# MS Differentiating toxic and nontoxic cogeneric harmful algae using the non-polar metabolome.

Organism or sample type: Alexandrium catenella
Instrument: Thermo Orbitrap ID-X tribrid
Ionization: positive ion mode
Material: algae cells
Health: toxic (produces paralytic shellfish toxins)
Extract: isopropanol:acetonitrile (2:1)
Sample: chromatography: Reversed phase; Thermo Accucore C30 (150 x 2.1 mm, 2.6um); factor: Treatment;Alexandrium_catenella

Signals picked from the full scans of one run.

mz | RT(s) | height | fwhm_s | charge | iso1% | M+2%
863.780 | 456 | 5.9e5 | 4 | - | - | -
549.488 | 456 | 4.8e5 | 5 | - | - | -
821.656 | 456 | 4.4e5 | 4 | - | - | -
1572.146 | 456 | 4.3e5 | 4 | - | - | -
1668.337 | 456 | 3.2e6 | 3 | 1 | 111 | 69
752.676 | 456 | 2.2e6 | 4 | 1 | 69 | -
898.750 | 456 | 1.5e6 | 4 | 1 | 55 | 105
726.661 | 456 | 1.3e6 | 4 | 1 | 43 | -
882.755 | 456 | 1.1e6 | 4 | 1 | 84 | -
913.650 | 456 | 7.5e5 | 3 | - | - | -
828.708 | 457 | 2.3e6 | 4 | 1 | 62 | -
1694.351 | 457 | 8.2e5 | 4 | 1 | 109 | 84
1720.367 | 457 | 6.5e5 | 6 | 1 | 142 | -
923.790 | 457 | 5.1e5 | 12 | - | - | -
920.761 | 457 | 2.2e6 | 3 | - | - | -
832.697 | 457 | 8.7e5 | 4 | - | - | -
1771.387 | 457 | 8.1e5 | 7 | 1 | 70 | -
822.755 | 457 | 4.7e5 | 3 | - | - | -
372.319 | 457 | 4.0e5 | 7 | - | - | -
1791.444 | 458 | 3.0e6 | 4 | 1 | 119 | 107
1765.428 | 458 | 3.0e6 | 7 | 1 | 133 | 106
1715.411 | 458 | 2.9e6 | 7 | 1 | 95 | 73
1796.399 | 458 | 8.5e5 | 3 | 1 | 114 | -
920.769 | 458 | 2.4e6 | 3 | 1 | 88 | -
1742.431 | 458 | 1.7e6 | 6 | - | - | -
736.718 | 458 | 1.3e6 | 4 | 1 | 50 | -
823.823 | 458 | 9.7e5 | 3 | - | - | -
894.812 | 458 | 8.9e5 | 3 | - | - | -
895.815 | 458 | 8.6e5 | 2 | - | - | -
933.766 | 458 | 6.4e5 | 4 | - | - | -
1433.142 | 458 | 6.2e5 | 5 | 1 | 110 | -
837.838 | 458 | 4.8e5 | 4 | - | - | -
984.785 | 458 | 4.4e5 | 3 | - | - | -
1893.491 | 459 | 4.6e6 | 3 | 1 | 124 | -
1817.459 | 459 | 4.5e6 | 3 | 1 | 107 | 76
1868.479 | 459 | 4.0e6 | 4 | 1 | 69 | -
897.694 | 459 | 3.5e6 | 6 | 1 | 70 | 29
1843.475 | 459 | 3.1e6 | 3 | 1 | 147 | 96
1919.506 | 459 | 2.2e6 | 3 | 1 | 124 | 110
995.781 | 459 | 2.2e6 | 3 | - | - | -
1867.476 | 459 | 2.0e6 | 4 | - | - | -
1024.833 | 459 | 1.8e6 | 3 | - | - | -
999.821 | 459 | 1.3e6 | 3 | - | - | -
998.808 | 459 | 7.9e5 | 3 | - | - | -
1898.446 | 459 | 7.3e5 | 3 | 1 | 151 | -
1848.430 | 459 | 6.8e5 | 5 | - | - | -
1822.415 | 459 | 5.9e5 | 3 | 1 | 119 | -
1746.380 | 459 | 5.7e5 | 9 | - | - | -
1455.032 | 459 | 5.2e5 | 4 | 1 | 91 | -
996.801 | 460 | 4.7e6 | 4 | - | - | -
920.771 | 460 | 3.3e6 | 2 | 1 | 66 | 25
938.809 | 460 | 1.6e6 | 7 | - | - | -
904.739 | 460 | 1.5e6 | 4 | 1 | 82 | -
948.801 | 460 | 1.5e6 | 6 | 1 | 62 | -
910.807 | 460 | 7.8e5 | 3 | 1 | 50 | -
934.786 | 460 | 7.6e5 | 4 | - | - | -
984.801 | 460 | 5.4e5 | 5 | - | - | -
1873.434 | 460 | 4.6e5 | 3 | - | - | -
1070.817 | 460 | 4.6e6 | 4 | 1 | 79 | 40
772.649 | 460 | 2.4e6 | 4 | 1 | 62 | -
878.723 | 460 | 2.0e6 | 3 | - | - | -
1496.093 | 460 | 7.3e5 | 4 | 1 | 96 | -
1020.802 | 460 | 5.0e5 | 4 | - | - | -
963.684 | 460 | 4.0e5 | 4 | - | - | -
1366.423 | 461 | 6.6e5 | 3 | 1 | 85 | -
886.692 | 461 | 5.7e5 | 4 | - | - | -
1747.387 | 461 | 4.4e5 | 5 | - | - | -
493.408 | 461 | 5.6e5 | 3 | - | - | -
338.342 | 461 | 4.3e5 | 7 | - | - | -
845.733 | 462 | 4.2e6 | 4 | 1 | 15 | -
870.755 | 462 | 3.8e6 | 2 | 1 | 79 | -
821.663 | 462 | 2.7e6 | 3 | 1 | 56 | -
778.692 | 462 | 2.1e6 | 4 | 1 | 59 | -
1773.403 | 462 | 1.1e6 | 4 | 1 | 86 | -
829.711 | 462 | 6.9e5 | 3 | - | - | -
1673.372 | 462 | 6.8e5 | 3 | - | - | -
1525.421 | 462 | 6.2e5 | 3 | 1 | 145 | -
1498.100 | 462 | 4.3e5 | 3 | - | - | -
1364.424 | 462 | 4.3e5 | 3 | - | - | -
1572.124 | 462 | 4.6e6 | 3 | 1 | 103 | 50
854.723 | 462 | 3.7e6 | 4 | 1 | 54 | 18
1503.407 | 462 | 2.7e6 | 4 | 1 | 59 | 29
1433.015 | 462 | 2.3e6 | 2 | 1 | 98 | 54
1641.397 | 462 | 2.1e6 | 3 | 1 | 112 | 61
1132.854 | 462 | 2.0e6 | 7 | 1 | 68 | -
1667.413 | 462 | 1.7e6 | 4 | 1 | 108 | -
1458.077 | 462 | 1.2e6 | 3 | 1 | 98 | -
1615.382 | 462 | 1.0e6 | 2 | 1 | 63 | -
279.159 | 462 | 7.7e5 | 4 | - | - | -
1798.411 | 462 | 5.0e5 | 7 | 1 | 120 | 73
880.739 | 463 | 2.6e6 | 5 | 1 | 60 | 27
1825.435 | 463 | 6.7e5 | 2 | - | - | -
1748.395 | 463 | 4.5e5 | 3 | - | - | -
1794.463 | 463 | 3.0e6 | 5 | 1 | 87 | -
949.726 | 463 | 1.7e6 | 4 | 1 | 81 | -
973.805 | 463 | 1.3e6 | 4 | 1 | 93 | -
952.797 | 463 | 1.1e6 | 6 | - | - | -
1875.451 | 463 | 7.5e5 | 6 | 1 | 70 | -
173.449 | 463 | 5.9e5 | 3 | - | - | -
923.710 | 464 | 3.3e6 | 6 | 1 | 74 | 27
